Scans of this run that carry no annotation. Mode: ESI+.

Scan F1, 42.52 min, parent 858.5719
159.1161 [2]
179.2316 [2]
184.0744 [6]
283.0190 [100]
284.0220 [16]
343.0210 [2]
553.4389 [2]
575.4917 [3]
576.5064 [23]
598.4922 [7]

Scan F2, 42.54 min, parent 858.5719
282.9677 [100]
284.0504 [29]
576.5875 [38]
597.5248 [30]
598.6392 [54]
616.6342 [24]
673.7281 [24]
771.5858 [24]
799.7026 [25]
840.5669 [16]

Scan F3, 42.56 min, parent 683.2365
364.3682 [45]
365.2592 [53]
503.5418 [24]
519.3294 [23]
559.6993 [22]
563.5797 [29]
623.3988 [31]
664.3720 [25]
665.5861 [100]
666.4374 [22]

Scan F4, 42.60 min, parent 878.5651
286.9957 [100]
381.1399 [9]
472.3441 [7]
492.2939 [7]
744.9954 [9]
793.5754 [17]
818.6544 [10]
825.5289 [8]
848.6918 [9]
860.7496 [15]

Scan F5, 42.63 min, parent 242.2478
138.0975 [10]
168.1766 [13]
183.0472 [12]
184.1501 [13]
185.1374 [11]
196.1747 [31]
198.0860 [15]
200.9102 [27]
212.1842 [13]
225.2015 [100]

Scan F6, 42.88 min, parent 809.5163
124.9387 [10]
167.9797 [42]
184.0733 [100]
185.9903 [19]
226.0222 [10]
232.0703 [10]
278.9978 [10]
290.9597 [11]
291.9497 [11]
767.4553 [15]

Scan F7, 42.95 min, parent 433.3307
85.0329 [35]
99.0422 [15]
126.9976 [60]
140.9983 [62]
148.9502 [15]
275.0401 [100]
289.0743 [86]
293.1161 [24]
307.1361 [23]
320.9955 [3]

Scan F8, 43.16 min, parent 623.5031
213.1331 [2]
313.2510 [13]
367.3183 [3]
511.2755 [13]
567.3337 [100]
568.3740 [3]
605.3912 [2]

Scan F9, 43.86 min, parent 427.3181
128.9835 [14]
185.1212 [9]
219.1042 [6]
269.1641 [100]
287.1753 [40]
315.2686 [48]
353.2952 [17]
371.2395 [9]
409.3678 [66]
410.3646 [13]

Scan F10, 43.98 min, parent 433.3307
85.0464 [27]
99.0600 [14]
127.0357 [47]
141.0784 [58]
148.9686 [42]
275.1132 [100]
289.1111 [90]
293.1823 [16]
307.1932 [15]
415.3602 [4]

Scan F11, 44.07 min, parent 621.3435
225.0675 [16]
229.0988 [12]
239.0832 [14]
271.2053 [5]
279.1140 [5]
337.1927 [7]
415.1795 [32]
453.1231 [4]
509.1849 [6]
621.3486 [100]

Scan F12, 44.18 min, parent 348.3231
202.0917 [21]
230.2012 [86]
234.1452 [26]
236.2942 [10]
285.0666 [25]
289.3507 [18]
290.1836 [38]
303.2596 [23]
313.3444 [18]
330.3989 [100]

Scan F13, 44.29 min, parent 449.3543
85.1035 [30]
99.1081 [15]
141.0779 [70]
142.1364 [40]
290.1815 [44]
291.1963 [38]
307.2020 [22]
308.2397 [79]
309.2168 [100]
431.4615 [63]

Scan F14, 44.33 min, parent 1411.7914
550.3423 [5]
696.3547 [24]
738.7341 [6]
884.6992 [6]
900.7671 [25]
1046.7931 [5]
1249.8533 [9]
1265.8917 [100]
1266.9205 [13]

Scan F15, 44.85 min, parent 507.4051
271.1545 [8]
363.3695 [8]
377.3720 [11]
447.4651 [8]
448.4970 [12]
461.3999 [20]
471.5419 [12]
489.4889 [100]
490.5070 [41]
498.4443 [9]

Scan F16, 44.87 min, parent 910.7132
283.0203 [35]
464.3272 [14]
575.6696 [22]
628.5383 [25]
639.4771 [19]
648.6265 [26]
649.6027 [18]
650.6898 [100]
822.6474 [31]
881.8840 [16]

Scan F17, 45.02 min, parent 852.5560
183.9743 [100]
406.4614 [43]
468.1643 [9]
653.7730 [12]
765.6548 [20]
767.6828 [35]
794.6396 [78]
807.4740 [11]
809.5212 [19]
834.7761 [56]

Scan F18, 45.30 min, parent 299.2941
95.0852 [38]
97.1009 [41]
103.0751 [76]
109.1010 [28]
117.0909 [38]
121.1012 [27]
131.1066 [20]
135.1168 [27]
149.1325 [21]
299.2926 [100]

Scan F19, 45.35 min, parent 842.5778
262.2510 [100]
518.5281 [79]
524.4240 [17]
622.6002 [16]
648.7863 [22]
657.7201 [30]
680.6086 [80]
741.6717 [16]
783.5149 [21]
824.6945 [18]

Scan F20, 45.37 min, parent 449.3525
85.0179 [40]
98.9947 [31]
141.0366 [100]
142.0583 [79]
143.0735 [20]
289.0447 [31]
290.1337 [87]
291.1246 [78]
308.1902 [42]
309.1969 [51]

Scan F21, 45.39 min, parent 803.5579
203.1161 [7]
204.1331 [4]
219.1466 [100]
220.1618 [75]
221.1448 [17]
562.3475 [2]
729.6901 [4]
730.5565 [7]
784.9315 [5]
786.4255 [44]

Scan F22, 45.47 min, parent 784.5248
163.1108 [10]
184.0734 [100]
203.1427 [12]
219.1744 [72]
220.1776 [40]
260.1651 [19]
261.1680 [12]
346.1747 [12]
347.1798 [10]
601.5204 [12]

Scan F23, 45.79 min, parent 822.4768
385.8087 [37]
459.2344 [26]
460.2271 [41]
483.3335 [54]
484.3162 [64]
604.4193 [100]
623.5077 [59]
702.6806 [26]
763.5193 [46]
804.6088 [50]

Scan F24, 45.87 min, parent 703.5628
184.0068 [100]
185.0060 [30]
186.0251 [11]
643.5407 [2]
685.7460 [13]

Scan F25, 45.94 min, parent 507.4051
241.0080 [4]
336.3393 [4]
393.3747 [3]
409.2793 [3]
447.4606 [4]
448.4439 [7]
471.3676 [4]
472.4576 [5]
489.4557 [100]
490.4780 [35]

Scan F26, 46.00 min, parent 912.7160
287.0115 [35]
475.2430 [11]
557.3494 [11]
559.2534 [11]
652.5605 [100]
724.8354 [14]
793.6201 [11]
844.5910 [20]
853.7947 [13]
894.9468 [27]

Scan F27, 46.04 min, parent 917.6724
469.3853 [66]
470.3717 [100]
471.3588 [53]

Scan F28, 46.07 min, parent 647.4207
479.2349 [9]
535.2973 [64]
591.3596 [100]
647.4224 [72]

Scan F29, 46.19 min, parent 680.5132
124.9996 [3]
184.0732 [100]
185.0768 [29]
186.0776 [13]

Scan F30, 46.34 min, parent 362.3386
118.0495 [18]
143.1906 [18]
160.1644 [23]
173.1154 [33]
215.1588 [23]
264.3174 [20]
304.2294 [18]
320.2996 [45]
344.3698 [100]
345.2548 [20]

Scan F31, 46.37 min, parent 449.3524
85.0481 [29]
99.0297 [21]
141.0372 [85]
142.0378 [67]
143.0518 [16]
289.1130 [45]
290.1730 [87]
291.1397 [100]
308.1856 [15]
309.2046 [21]

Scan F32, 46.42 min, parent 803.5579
184.0636 [6]
203.1034 [9]
219.1495 [100]
220.1514 [78]
221.1500 [22]
729.5212 [6]
730.5340 [10]
784.8793 [7]
785.9164 [22]
786.6934 [32]

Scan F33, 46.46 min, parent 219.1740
107.0701 [40]
109.0094 [8]
111.1431 [29]
135.1335 [100]
149.1523 [17]
157.0043 [23]
159.0793 [11]
173.1974 [78]
191.1582 [83]
203.2393 [97]

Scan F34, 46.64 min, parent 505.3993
151.1416 [16]
279.3171 [17]
394.9520 [15]
425.4124 [27]
429.3852 [15]
463.5286 [18]
473.4655 [24]
486.8017 [34]
487.5385 [100]
488.5053 [29]

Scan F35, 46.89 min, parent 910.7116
282.9783 [52]
283.9846 [10]
627.5715 [21]
628.5861 [42]
648.5717 [9]
649.5767 [32]
650.5441 [100]
651.6126 [29]
892.5084 [13]
893.4385 [15]

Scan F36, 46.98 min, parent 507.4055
243.0288 [7]
435.4761 [6]
447.4021 [8]
448.5098 [14]
450.3271 [7]
461.5042 [14]
462.5161 [37]
471.5505 [10]
489.5375 [100]
490.5632 [15]

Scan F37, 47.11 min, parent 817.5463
203.0143 [7]
219.1094 [100]
526.3203 [20]
575.6802 [7]
576.2988 [14]
632.4681 [27]
687.6100 [7]
688.4901 [28]
743.5956 [12]
744.4727 [87]

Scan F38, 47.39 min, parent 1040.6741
369.3774 [4]
536.6896 [25]
554.6409 [4]
698.6606 [4]
705.0564 [4]
860.7437 [15]
878.7250 [6]
955.6816 [10]
1005.0022 [4]
1022.8265 [100]

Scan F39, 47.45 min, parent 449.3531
85.0584 [23]
99.0108 [17]
141.0397 [74]
142.0763 [56]
148.9473 [19]
289.2280 [34]
290.1413 [89]
291.1521 [100]
308.1639 [25]
309.1794 [27]

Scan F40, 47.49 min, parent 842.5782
437.2592 [6]
485.3465 [8]
504.3096 [5]
578.5066 [11]
657.7957 [13]
718.8013 [9]
741.5078 [25]
768.4675 [100]
783.6187 [9]
824.6897 [15]

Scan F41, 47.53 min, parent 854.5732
184.1478 [43]
279.1789 [14]
287.0399 [30]
290.1938 [10]
767.6734 [100]
768.5931 [9]
794.6872 [9]
796.6732 [12]
836.8102 [50]
837.7686 [24]

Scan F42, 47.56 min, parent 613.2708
221.2135 [2]
239.1355 [59]
269.2340 [2]
327.2750 [30]
339.9683 [25]
594.4001 [7]
595.5122 [18]
596.2681 [100]

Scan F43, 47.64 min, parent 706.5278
183.9954 [100]
184.9995 [32]
185.9875 [10]
688.7204 [2]

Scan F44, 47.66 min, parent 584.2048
237.0580 [20]
238.0213 [9]
239.0643 [15]
311.1849 [2]
313.2162 [2]
371.1440 [2]
373.1560 [6]
534.1656 [8]
535.2231 [100]
566.6782 [3]

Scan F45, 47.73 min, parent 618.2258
103.0864 [5]
105.9953 [5]
142.0664 [4]
167.8658 [5]
196.2133 [5]
205.2348 [4]
365.6751 [5]
618.2268 [100]

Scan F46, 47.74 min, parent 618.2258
397.4788 [12]
491.4817 [12]
557.5229 [12]
560.5600 [17]
572.8054 [12]
581.7865 [29]
582.6699 [11]
599.6706 [83]
600.6909 [100]
601.6379 [40]

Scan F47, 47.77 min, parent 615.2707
239.2256 [32]
240.2300 [5]
241.2563 [11]
269.2166 [5]
270.1977 [5]
327.3464 [40]
340.0201 [5]
342.1484 [14]
596.1906 [3]
598.2332 [100]

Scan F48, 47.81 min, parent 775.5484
184.0736 [100]
185.0782 [10]
192.0030 [13]
324.3973 [6]
339.2891 [31]
384.2629 [8]
488.0950 [6]
607.0215 [6]
612.2427 [6]
734.6764 [6]

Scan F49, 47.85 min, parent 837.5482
401.3566 [10]
481.2841 [18]
499.2087 [35]
555.4653 [10]
577.7223 [11]
652.6240 [100]
752.7557 [28]
763.5753 [28]
778.6819 [9]
819.6610 [84]

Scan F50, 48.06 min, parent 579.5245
137.0268 [13]
239.2958 [48]
240.2155 [37]
248.2469 [23]
265.2143 [98]
266.2275 [100]
267.2218 [19]
321.3065 [17]
322.3187 [23]
504.5736 [28]

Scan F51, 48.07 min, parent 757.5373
98.9838 [2]
124.9994 [5]
155.0110 [4]
184.0733 [100]
185.0770 [35]
186.0777 [27]
187.0811 [2]

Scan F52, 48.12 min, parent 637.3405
281.1301 [4]
311.1406 [9]
337.1928 [4]
367.2031 [12]
375.1116 [5]
385.2138 [3]
431.1745 [31]
525.1790 [3]
581.2411 [8]
637.3410 [100]

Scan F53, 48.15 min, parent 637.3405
311.1931 [6]
337.2002 [5]
353.2063 [5]
367.2332 [14]
375.1432 [41]
385.3188 [5]
417.2469 [3]
431.2124 [100]
581.3669 [45]
619.3922 [3]

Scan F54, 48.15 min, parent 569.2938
401.1068 [18]
457.1690 [100]
513.2316 [14]

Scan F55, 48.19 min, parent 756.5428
183.9808 [100]
184.9502 [30]
185.9845 [12]
615.6185 [5]
680.6263 [15]
697.5751 [9]
698.6653 [12]
738.6763 [3]

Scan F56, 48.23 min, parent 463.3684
141.1093 [66]
142.0764 [44]
155.0540 [38]
156.1470 [37]
290.0700 [55]
291.1180 [44]
304.2087 [32]
305.1740 [66]
351.1947 [100]
445.4657 [81]

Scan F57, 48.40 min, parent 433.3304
127.0111 [59]
141.0079 [65]
148.9994 [22]
275.0645 [100]
289.1642 [73]
293.1786 [24]
307.2502 [32]
320.9387 [30]
415.4247 [47]
416.3326 [23]

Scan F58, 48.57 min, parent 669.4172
385.3570 [24]
531.4453 [17]
563.5898 [19]
610.5510 [28]
611.4456 [67]
613.5788 [20]
623.7189 [19]
624.5685 [16]
637.5331 [19]
651.6622 [100]

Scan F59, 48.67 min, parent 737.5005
184.0219 [100]
552.6579 [35]
596.6890 [55]
639.5483 [34]
642.0841 [18]
677.6956 [47]
678.4735 [36]
679.4525 [28]
719.6859 [47]
720.8651 [28]

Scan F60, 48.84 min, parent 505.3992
281.1397 [13]
283.1130 [13]
401.3914 [7]
432.4471 [5]
445.5099 [10]
477.4223 [5]
487.5436 [100]
488.4770 [23]
496.9500 [21]
497.5873 [7]

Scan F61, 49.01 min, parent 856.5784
184.0059 [100]
184.9722 [33]
186.0425 [19]
671.4438 [14]
684.5558 [62]
769.6522 [22]
796.6723 [14]
797.7803 [13]
821.7958 [12]
838.6276 [31]

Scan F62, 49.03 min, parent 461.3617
83.0568 [5]
99.0138 [39]
113.0589 [9]
141.0170 [77]
148.9475 [11]
155.0385 [64]
289.1056 [99]
303.0886 [100]
307.1850 [42]
321.1881 [32]

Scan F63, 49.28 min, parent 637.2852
311.1511 [5]
313.1767 [2]
369.2039 [7]
393.1892 [5]
449.2093 [43]
525.2861 [6]
579.6826 [4]
581.3502 [100]
618.8063 [3]
619.7080 [4]

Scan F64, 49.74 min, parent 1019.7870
347.3366 [6]
409.3445 [10]
411.3223 [7]
498.4930 [22]
499.4607 [15]
759.6729 [100]
760.7900 [9]
819.5544 [8]
992.4734 [6]
1001.8494 [6]

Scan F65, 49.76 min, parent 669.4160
195.1197 [4]
264.2802 [13]
488.5956 [33]
490.7840 [5]
491.5195 [5]
507.5635 [22]
535.5938 [4]
555.3485 [4]
611.4418 [100]
651.6172 [50]

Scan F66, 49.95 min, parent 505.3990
431.4977 [5]
433.4652 [5]
445.5467 [11]
447.4918 [8]
461.4799 [6]
463.5168 [6]
473.5089 [6]
487.5015 [100]
488.5001 [27]
497.0740 [25]

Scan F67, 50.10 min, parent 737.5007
184.0376 [100]
185.0548 [17]
452.9857 [2]
483.4985 [3]
639.6185 [57]
679.6387 [29]
719.6644 [7]

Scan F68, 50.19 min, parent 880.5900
183.9944 [100]
496.3436 [15]
697.6176 [26]
718.5319 [18]
793.5742 [57]
821.0219 [31]
821.6499 [36]
822.8378 [41]
862.7419 [43]
880.5916 [32]

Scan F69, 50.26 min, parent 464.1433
149.0447 [19]
151.0412 [12]
225.0440 [6]
341.0161 [16]
342.0184 [12]
343.0149 [100]
359.0277 [15]
360.0274 [9]
361.0257 [78]
431.0877 [29]

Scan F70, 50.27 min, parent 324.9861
96.9044 [19]
199.0085 [9]
265.1590 [16]
278.3284 [12]
279.2404 [12]
283.2003 [25]
288.2838 [9]
289.3627 [15]
306.3172 [9]
307.3596 [100]

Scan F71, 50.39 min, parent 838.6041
627.6390 [20]
651.7247 [7]
652.7052 [12]
653.6589 [100]
697.7001 [7]
780.7410 [6]
820.7704 [5]

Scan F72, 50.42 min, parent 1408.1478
685.6747 [3]
686.6906 [3]
703.7209 [90]
704.6552 [100]
705.6331 [18]
717.6718 [4]
718.7056 [4]
886.7137 [53]
887.6964 [76]
888.6655 [17]

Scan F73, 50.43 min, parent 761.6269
184.0628 [100]
185.0891 [24]
505.3184 [15]
576.4790 [40]
620.7971 [17]
663.6505 [14]
701.6411 [14]
702.6172 [35]
703.7156 [58]
744.6564 [15]

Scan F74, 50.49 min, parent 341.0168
83.0778 [5]
95.0389 [8]
97.0792 [7]
109.0515 [8]
111.1456 [5]
123.1169 [6]
285.3384 [20]
324.9991 [100]
326.0021 [75]
326.9708 [4]

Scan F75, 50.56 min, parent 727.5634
146.9818 [16]
504.5050 [2]
522.5112 [3]
542.4905 [13]
543.4946 [33]
544.4968 [100]
667.4852 [7]
668.4894 [42]
727.5554 [3]

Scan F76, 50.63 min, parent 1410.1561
703.6893 [38]
704.6614 [93]
705.6310 [100]
706.6310 [51]
707.6212 [6]
886.7827 [17]
887.7158 [51]
888.6868 [77]
889.6740 [49]
890.6630 [8]

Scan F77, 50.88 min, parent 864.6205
522.6926 [2]
540.0319 [2]
540.7272 [15]
603.8241 [2]
653.6835 [100]
679.6673 [16]
806.7224 [26]
807.6621 [3]
847.0073 [6]
847.8854 [5]

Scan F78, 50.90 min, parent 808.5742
184.0007 [100]
185.0068 [24]
185.9725 [7]
255.2588 [4]
523.4468 [2]
654.8300 [2]
726.7383 [13]
762.6707 [2]
790.3181 [4]
791.6508 [4]

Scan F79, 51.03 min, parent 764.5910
183.9763 [14]
578.6173 [5]
579.6248 [24]
623.5718 [100]
666.6702 [10]
705.5164 [2]
706.6299 [96]

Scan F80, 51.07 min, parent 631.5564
163.1180 [18]
267.2596 [19]
271.1862 [19]
272.3035 [18]
289.1912 [25]
290.1879 [22]
345.2657 [73]
346.2772 [100]
347.2721 [26]
556.6343 [17]

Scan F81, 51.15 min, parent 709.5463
124.9997 [3]
184.0735 [100]
185.0771 [33]
186.0778 [24]
187.0814 [2]

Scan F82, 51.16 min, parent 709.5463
184.0322 [100]
185.0101 [36]
186.0373 [22]

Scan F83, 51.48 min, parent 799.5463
339.3693 [5]
341.3710 [7]
361.3357 [2]
443.3491 [3]
459.3460 [99]
460.3288 [2]
461.3392 [100]
781.6638 [13]

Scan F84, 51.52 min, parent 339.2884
81.0285 [13]
95.0165 [22]
97.0223 [14]
109.1217 [15]
121.0035 [19]
135.0572 [23]
149.1259 [17]
247.2739 [61]
265.2462 [100]
321.3054 [30]

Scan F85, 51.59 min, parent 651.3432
277.2877 [9]
295.2770 [92]
322.0301 [48]
341.3171 [7]
591.6279 [2]
595.4998 [4]
632.2505 [2]
633.0294 [7]
634.2776 [100]
634.9556 [2]

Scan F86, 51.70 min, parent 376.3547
138.1457 [15]
149.1665 [16]
154.1764 [21]
226.9771 [15]
316.3405 [20]
334.3400 [17]
348.9754 [30]
358.3414 [100]
359.4081 [98]
360.1691 [13]

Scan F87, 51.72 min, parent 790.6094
184.0153 [18]
603.6561 [3]
604.6664 [6]
605.6656 [28]
649.6091 [20]
692.5844 [5]
730.7081 [4]
731.7044 [3]
732.6486 [100]
772.7325 [5]

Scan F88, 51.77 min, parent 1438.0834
705.9817 [4]
706.6286 [82]
720.6191 [13]
732.6012 [100]
746.6299 [14]
889.6144 [4]
915.7057 [4]
1379.0759 [5]

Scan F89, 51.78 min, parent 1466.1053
732.6802 [83]
733.6548 [100]
734.6437 [21]
746.6785 [12]
747.6832 [14]
748.6987 [4]
915.7225 [4]
916.7307 [6]
1406.1459 [4]
1407.0885 [2]

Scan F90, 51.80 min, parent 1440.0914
706.6721 [82]
707.6502 [91]
708.6265 [14]
720.6614 [12]
721.6758 [13]
732.6879 [88]
733.6576 [100]
734.6394 [16]
746.6693 [13]
747.6806 [15]

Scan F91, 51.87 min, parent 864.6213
522.6136 [10]
540.5922 [100]
653.8171 [5]
679.6508 [4]
701.8748 [2]
702.7188 [12]
806.6912 [15]

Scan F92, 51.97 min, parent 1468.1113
125.0000 [6]
184.0732 [100]
185.0768 [23]
186.0778 [12]
189.9402 [3]
244.7832 [3]
258.7303 [3]
379.3228 [3]
730.3383 [3]
1169.3829 [3]

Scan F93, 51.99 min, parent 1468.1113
732.6259 [34]
733.6302 [100]
734.6183 [96]
735.6223 [62]
736.6306 [16]
747.6433 [15]
748.6481 [14]
749.6170 [11]
918.7672 [5]
1409.1207 [5]

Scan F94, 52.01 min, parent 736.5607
124.9999 [2]
184.0734 [100]
185.0769 [30]
186.0777 [33]
187.0814 [8]

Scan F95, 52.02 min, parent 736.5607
184.0004 [100]
184.9638 [38]
185.9902 [41]
187.0603 [9]
677.4865 [3]
718.8115 [2]

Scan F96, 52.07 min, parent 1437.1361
703.6471 [2]
704.7870 [4]
705.7001 [61]
719.6816 [4]
732.6165 [100]
733.6370 [3]
746.6602 [9]
915.6821 [93]
916.6838 [4]

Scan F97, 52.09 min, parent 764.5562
183.9921 [100]
255.2489 [4]
283.2144 [3]
480.4518 [3]
524.3641 [12]
579.5728 [5]
623.5579 [39]
666.5195 [3]
706.5863 [5]

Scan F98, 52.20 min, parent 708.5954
124.9996 [3]
184.0733 [100]
185.0768 [33]
186.0776 [21]
187.0809 [2]

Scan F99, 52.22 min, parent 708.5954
184.0180 [100]
185.0054 [32]
186.0137 [18]
689.7873 [3]

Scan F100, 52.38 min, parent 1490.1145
732.6298 [94]
746.6351 [12]
758.6072 [100]
772.6355 [14]
915.7102 [5]
941.6637 [6]
1431.0442 [6]

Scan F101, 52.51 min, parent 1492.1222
732.6346 [80]
733.6118 [84]
734.6054 [20]
746.6233 [10]
747.6729 [14]
758.6493 [76]
759.6387 [100]
760.6863 [26]
772.6519 [10]
773.7316 [15]

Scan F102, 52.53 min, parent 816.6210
183.9863 [32]
605.7942 [5]
629.7280 [7]
630.7011 [21]
631.6650 [100]
718.5449 [10]
757.5050 [22]
758.6424 [33]
798.9690 [7]
799.8038 [7]

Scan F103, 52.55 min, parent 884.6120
255.3172 [21]
308.1225 [23]
504.3923 [31]
630.3504 [32]
698.6786 [25]
728.8693 [26]
824.6744 [100]
826.5665 [58]
849.8137 [39]
866.9606 [60]

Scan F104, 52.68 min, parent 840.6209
184.0518 [3]
629.6832 [4]
653.6558 [9]
654.6942 [17]
655.6276 [100]
657.5233 [4]
699.6526 [6]
781.5417 [9]
782.6528 [89]
783.2559 [6]

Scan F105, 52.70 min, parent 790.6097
183.9874 [68]
524.4076 [6]
591.6082 [17]
604.6831 [3]
605.5912 [39]
649.5576 [8]
692.5165 [11]
730.6185 [6]
731.6465 [5]
732.6163 [100]

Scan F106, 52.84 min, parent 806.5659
184.0040 [34]
621.5992 [2]
622.5870 [15]
623.6002 [5]
745.7688 [14]
746.5914 [100]
747.5656 [34]

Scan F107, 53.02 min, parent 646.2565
285.2925 [32]
342.3393 [48]
361.4188 [41]
364.4102 [67]
545.2252 [30]
571.7783 [48]
589.8140 [39]
627.6680 [79]
628.8038 [100]
629.5083 [68]

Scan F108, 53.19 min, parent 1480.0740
720.6750 [36]
721.6630 [80]
722.6217 [58]
723.5785 [24]
758.6523 [33]
759.6167 [100]
760.6444 [62]
761.6690 [19]
774.7769 [12]
1422.1484 [12]

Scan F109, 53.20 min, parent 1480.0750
720.6469 [87]
721.6799 [95]
722.7697 [32]
734.7510 [13]
735.6801 [14]
758.6875 [80]
759.6806 [100]
760.6616 [48]
773.7257 [14]
1421.1658 [13]

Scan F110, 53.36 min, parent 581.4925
267.2201 [12]
279.2107 [100]
283.2992 [11]
469.4622 [17]
489.5817 [11]
523.5520 [11]
525.2587 [21]
562.7770 [18]
563.6063 [38]
564.5608 [16]

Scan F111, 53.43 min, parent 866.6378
656.7549 [15]
682.6633 [21]
684.5916 [5]
685.6348 [5]
754.6856 [5]
801.6005 [6]
807.5175 [9]
808.6796 [17]
809.6867 [100]
849.8934 [14]

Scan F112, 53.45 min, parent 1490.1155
732.6458 [91]
746.7242 [15]
758.6605 [100]
772.6469 [14]
784.7022 [3]
915.7515 [7]
941.7783 [4]
1431.2643 [5]

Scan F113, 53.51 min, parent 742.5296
124.9998 [3]
146.9818 [16]
184.0734 [100]
313.2739 [7]
314.2773 [10]
315.2802 [5]
537.4880 [9]
559.4696 [9]
601.5104 [17]
683.4615 [3]

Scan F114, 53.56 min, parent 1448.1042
690.6036 [74]
704.7371 [10]
758.6350 [100]
772.6573 [13]
873.7598 [5]
941.6637 [7]
1389.0721 [5]

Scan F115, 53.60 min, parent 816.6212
95.0850 [3]
124.9991 [3]
146.9814 [2]
184.0733 [100]
547.9872 [2]
605.5501 [12]
631.5619 [13]
633.4998 [3]
718.4900 [12]
796.4305 [2]

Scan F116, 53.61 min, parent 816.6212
183.9653 [4]
605.6481 [33]
629.7630 [2]
630.6813 [4]
631.6467 [100]
675.6240 [11]
718.6346 [8]
757.7032 [11]
758.6838 [13]
798.8722 [3]

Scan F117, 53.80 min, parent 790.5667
184.0269 [24]
550.4221 [3]
605.6283 [100]
649.5946 [10]

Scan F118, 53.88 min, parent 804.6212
184.0140 [2]
605.6553 [100]
621.5888 [4]
649.6508 [17]
744.6832 [3]
745.6579 [21]
746.7114 [33]

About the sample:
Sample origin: Homo sapiens
Instrument: LTQ Orbitrap Velos
Treatment: MERS-CoV delta35 mutant infection
Method: lipidomics, positive mode
Material: Calu-3 2B4 cells
Time: 12 hours
Title: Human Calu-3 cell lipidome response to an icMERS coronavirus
